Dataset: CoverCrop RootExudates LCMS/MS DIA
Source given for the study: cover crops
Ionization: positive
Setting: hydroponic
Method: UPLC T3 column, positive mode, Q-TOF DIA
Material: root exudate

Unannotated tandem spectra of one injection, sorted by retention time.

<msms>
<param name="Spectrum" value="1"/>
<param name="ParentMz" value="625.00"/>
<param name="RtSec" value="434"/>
<mz>203.1793 286.2526 405.3517 423.3618 424.3650 441.3723 442.3755 491.2386 581.3827 599.3933 600.3970 605.4405 617.4041 618.4075</mz>
<ab>7 8 10 76 24 100 31 11 10 44 17 7 18 7</ab>
</msms>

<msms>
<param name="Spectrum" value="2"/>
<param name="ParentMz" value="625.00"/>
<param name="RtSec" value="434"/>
<mz>163.0604 203.1796 405.3511 423.3617 424.3651 441.3722 442.3757 491.2374 581.3826 599.3932 600.3969 605.4401 617.4039 618.4078</mz>
<ab>6 7 10 77 23 100 31 22 10 45 17 7 18 7</ab>
</msms>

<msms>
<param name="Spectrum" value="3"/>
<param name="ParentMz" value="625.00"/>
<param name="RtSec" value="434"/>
<mz>203.1796 405.3514 423.3619 424.3652 441.3724 442.3756 491.2369 492.2410 581.3830 599.3937 600.3975 605.4412 617.4045 618.4080</mz>
<ab>7 11 80 24 100 32 32 8 10 46 18 7 19 7</ab>
</msms>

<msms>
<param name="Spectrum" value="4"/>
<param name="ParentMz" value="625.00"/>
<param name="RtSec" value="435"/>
<mz>203.1795 405.3515 423.3620 424.3656 441.3727 442.3760 491.2372 492.2407 581.3832 599.3941 600.3977 605.4409 617.4043 618.4083</mz>
<ab>7 11 78 24 100 32 32 7 10 45 17 7 17 7</ab>
</msms>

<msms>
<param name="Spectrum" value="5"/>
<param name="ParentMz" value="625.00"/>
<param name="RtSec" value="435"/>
<mz>203.1796 405.3513 423.3618 424.3653 441.3726 442.3763 491.2375 492.2412 581.3825 599.3940 600.3975 605.4411 617.4044 618.4077</mz>
<ab>7 11 78 24 100 31 29 7 10 46 17 7 18 7</ab>
</msms>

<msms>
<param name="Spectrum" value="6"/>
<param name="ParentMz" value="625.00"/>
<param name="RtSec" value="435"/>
<mz>163.0608 203.1795 405.3511 423.3623 424.3656 441.3729 442.3763 491.2382 581.3824 599.3940 600.3976 605.4400 617.4044 618.4074</mz>
<ab>6 7 10 77 24 100 31 18 10 46 17 7 18 7</ab>
</msms>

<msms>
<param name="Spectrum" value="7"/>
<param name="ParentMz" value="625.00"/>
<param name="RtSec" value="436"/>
<mz>203.1797 286.2524 405.3509 423.3616 424.3650 441.3721 442.3753 491.2398 581.3822 599.3932 600.3972 605.4395 617.4041 618.4067</mz>
<ab>7 7 11 77 24 100 31 10 10 45 17 7 18 7</ab>
</msms>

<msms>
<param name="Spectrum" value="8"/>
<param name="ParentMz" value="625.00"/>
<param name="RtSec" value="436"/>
<mz>203.1791 286.2526 405.2241 405.3509 423.3617 424.3651 441.3720 442.3757 581.3820 599.3932 600.3971 605.4408 617.4037 618.4072</mz>
<ab>7 10 7 10 76 23 100 31 11 46 18 8 19 7</ab>
</msms>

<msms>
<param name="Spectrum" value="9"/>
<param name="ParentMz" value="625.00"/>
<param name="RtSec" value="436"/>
<mz>123.0806 286.2533 405.2248 405.3522 423.3618 424.3653 431.2590 441.3722 442.3756 505.3333 581.3808 599.3939 600.3972 617.4045</mz>
<ab>10 15 10 11 78 23 11 100 30 9 11 47 19 20</ab>
</msms>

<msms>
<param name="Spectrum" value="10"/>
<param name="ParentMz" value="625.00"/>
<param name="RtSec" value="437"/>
<mz>112.1120 123.0808 286.2527 298.2532 405.2251 423.3620 424.3652 431.2599 441.3721 442.3756 505.3324 599.3932 600.3965 617.4037</mz>
<ab>15 21 26 18 19 77 25 27 100 31 18 47 19 20</ab>
</msms>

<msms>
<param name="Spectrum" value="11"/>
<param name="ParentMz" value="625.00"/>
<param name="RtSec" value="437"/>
<mz>112.1123 119.0854 121.1015 123.0806 286.2528 298.2526 405.2247 423.3616 424.3651 431.2595 441.3723 442.3756 505.3328 599.3920</mz>
<ab>33 23 24 44 60 46 39 80 23 68 100 30 47 50</ab>
</msms>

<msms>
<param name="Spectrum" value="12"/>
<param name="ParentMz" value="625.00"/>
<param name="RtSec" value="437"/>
<mz>107.0857 112.1123 119.0859 123.0809 286.2530 298.2530 363.2137 405.2248 423.3619 431.2604 441.3724 505.3339 519.3065 599.3935</mz>
<ab>27 44 28 54 83 59 30 44 59 100 71 74 29 36</ab>
</msms>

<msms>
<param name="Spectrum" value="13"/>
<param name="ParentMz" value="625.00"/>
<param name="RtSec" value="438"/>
<mz>112.1125 119.0862 123.0805 286.2526 298.2527 363.2132 405.2247 407.2389 423.3612 431.2603 441.3720 505.3333 519.3043 599.3929</mz>
<ab>38 23 46 74 55 23 32 24 57 100 61 80 22 29</ab>
</msms>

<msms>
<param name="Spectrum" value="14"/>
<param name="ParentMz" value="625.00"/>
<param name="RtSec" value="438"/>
<mz>112.1123 119.0860 123.0807 275.1628 286.2525 298.2531 405.2241 423.3618 424.3643 431.2596 441.3722 505.3335 506.3378 599.3935</mz>
<ab>34 23 42 23 71 50 26 80 24 100 78 92 24 38</ab>
</msms>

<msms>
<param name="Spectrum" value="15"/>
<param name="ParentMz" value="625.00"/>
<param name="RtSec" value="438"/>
<mz>112.1122 119.0859 123.0805 286.2529 298.2533 423.3615 424.3647 431.2603 432.2646 441.3720 442.3753 505.3336 506.3356 599.3921</mz>
<ab>31 20 36 63 44 79 22 100 22 74 21 98 23 35</ab>
</msms>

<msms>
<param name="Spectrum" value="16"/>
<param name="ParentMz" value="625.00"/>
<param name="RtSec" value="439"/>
<mz>112.1119 119.0857 123.0803 286.2525 298.2525 405.2249 423.3619 431.2599 432.2635 441.3720 442.3755 505.3329 506.3368 599.3921</mz>
<ab>24 19 30 53 35 18 62 95 21 59 17 100 25 29</ab>
</msms>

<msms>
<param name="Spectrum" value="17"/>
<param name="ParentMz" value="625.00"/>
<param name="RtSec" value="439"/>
<mz>91.0542 95.0862 107.0854 109.1017 112.1126 123.0810 286.2532 298.2536 423.3624 431.2617 432.2651 441.3734 505.3354 506.3382</mz>
<ab>18 19 17 16 32 29 48 29 29 92 18 28 100 23</ab>
</msms>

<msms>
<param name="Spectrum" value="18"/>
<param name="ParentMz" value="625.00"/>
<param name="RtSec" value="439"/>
<mz>112.1124 119.0857 121.1003 123.0806 286.2527 298.2530 405.2259 407.2394 423.3616 431.2603 432.2637 441.3717 505.3336 506.3367</mz>
<ab>20 13 14 25 38 27 14 14 20 79 17 19 100 25</ab>
</msms>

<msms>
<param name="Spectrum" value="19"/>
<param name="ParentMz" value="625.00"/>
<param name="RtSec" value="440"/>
<mz>112.1127 119.0852 121.1006 123.0805 286.2526 298.2534 363.2147 405.2263 407.2418 431.2602 432.2643 463.2670 505.3339 506.3367</mz>
<ab>16 9 9 20 28 21 10 11 10 65 13 10 100 25</ab>
</msms>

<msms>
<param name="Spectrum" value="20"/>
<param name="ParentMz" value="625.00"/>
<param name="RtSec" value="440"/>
<mz>112.1123 119.0859 123.0811 286.2530 298.2532 300.2679 405.2223 407.2385 431.2607 432.2651 463.2657 505.3341 506.3374 521.3055</mz>
<ab>15 9 17 25 19 11 9 9 55 13 9 100 24 9</ab>
</msms>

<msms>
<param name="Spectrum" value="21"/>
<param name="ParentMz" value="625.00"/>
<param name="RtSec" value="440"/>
<mz>112.1122 119.0856 123.0807 286.2531 298.2527 300.2680 405.2253 407.2405 431.2606 432.2650 463.2658 505.3342 506.3368 521.3095</mz>
<ab>12 7 16 22 17 14 9 8 44 10 7 100 24 7</ab>
</msms>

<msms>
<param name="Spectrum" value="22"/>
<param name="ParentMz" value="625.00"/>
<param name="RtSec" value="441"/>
<mz>112.1122 121.1009 123.0805 286.2525 298.2531 300.2683 405.2245 407.2396 431.2603 432.2640 463.2660 505.3340 506.3369 521.3036</mz>
<ab>11 7 15 19 16 15 8 7 37 8 7 100 25 8</ab>
</msms>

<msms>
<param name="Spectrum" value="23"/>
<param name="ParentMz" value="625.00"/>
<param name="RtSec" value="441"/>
<mz>112.1121 121.1015 123.0808 286.2530 298.2528 300.2685 405.2246 407.2396 419.2383 431.2603 463.2672 505.3341 506.3377 521.3085</mz>
<ab>10 6 13 17 14 13 7 7 6 28 6 100 26 7</ab>
</msms>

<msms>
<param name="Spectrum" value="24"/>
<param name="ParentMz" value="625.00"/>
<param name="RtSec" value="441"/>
<mz>112.1126 123.0807 286.2534 298.2526 300.2681 405.2255 407.2401 419.2398 421.2548 431.2598 463.2657 505.3344 506.3371 521.3075</mz>
<ab>9 12 15 12 10 7 6 6 6 22 6 100 24 7</ab>
</msms>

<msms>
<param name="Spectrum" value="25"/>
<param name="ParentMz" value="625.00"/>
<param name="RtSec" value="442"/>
<mz>91.0547 95.0858 112.1122 121.1011 123.0807 286.2538 298.2528 300.2692 405.2261 407.2432 431.2616 463.2664 505.3354 506.3389</mz>
<ab>7 7 13 7 13 17 11 8 6 6 18 6 100 22</ab>
</msms>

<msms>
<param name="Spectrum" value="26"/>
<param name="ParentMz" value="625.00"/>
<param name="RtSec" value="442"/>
<mz>112.1122 123.0806 286.2535 288.2684 298.2528 300.2685 405.2255 407.2401 431.2589 463.2667 505.3340 506.3374 511.1575 521.3057</mz>
<ab>8 11 16 5 11 9 6 6 14 6 100 25 5 7</ab>
</msms>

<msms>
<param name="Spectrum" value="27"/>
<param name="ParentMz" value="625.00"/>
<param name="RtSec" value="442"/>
<mz>112.1122 123.0805 286.2528 288.2685 298.2528 300.2686 405.2247 407.2409 431.2576 505.3340 506.3373 507.3365 511.1579 521.3072</mz>
<ab>8 10 14 6 10 9 5 5 9 100 24 5 7 6</ab>
</msms>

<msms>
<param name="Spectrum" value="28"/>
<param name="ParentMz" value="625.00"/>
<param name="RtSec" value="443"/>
<mz>112.1123 119.0858 123.0804 286.2528 288.2685 298.2524 300.2686 405.2270 421.2549 431.2571 463.2672 505.3338 506.3376 521.3062</mz>
<ab>8 5 11 14 6 10 10 6 5 9 5 100 24 6</ab>
</msms>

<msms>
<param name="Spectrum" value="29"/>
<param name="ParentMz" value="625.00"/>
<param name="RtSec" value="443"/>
<mz>112.1121 119.0858 121.1010 123.0808 286.2524 288.2682 298.2527 300.2685 407.2403 463.2635 505.3336 506.3372 507.3367 521.3032</mz>
<ab>8 5 5 11 13 5 10 8 5 6 100 24 5 6</ab>
</msms>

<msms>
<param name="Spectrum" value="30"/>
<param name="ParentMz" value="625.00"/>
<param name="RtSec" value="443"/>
<mz>112.1125 121.1005 123.0808 133.1008 286.2531 298.2522 300.2683 375.2154 405.2242 407.2397 463.2659 505.3339 506.3370 521.3047</mz>
<ab>8 5 11 6 15 10 8 5 6 6 6 100 24 7</ab>
</msms>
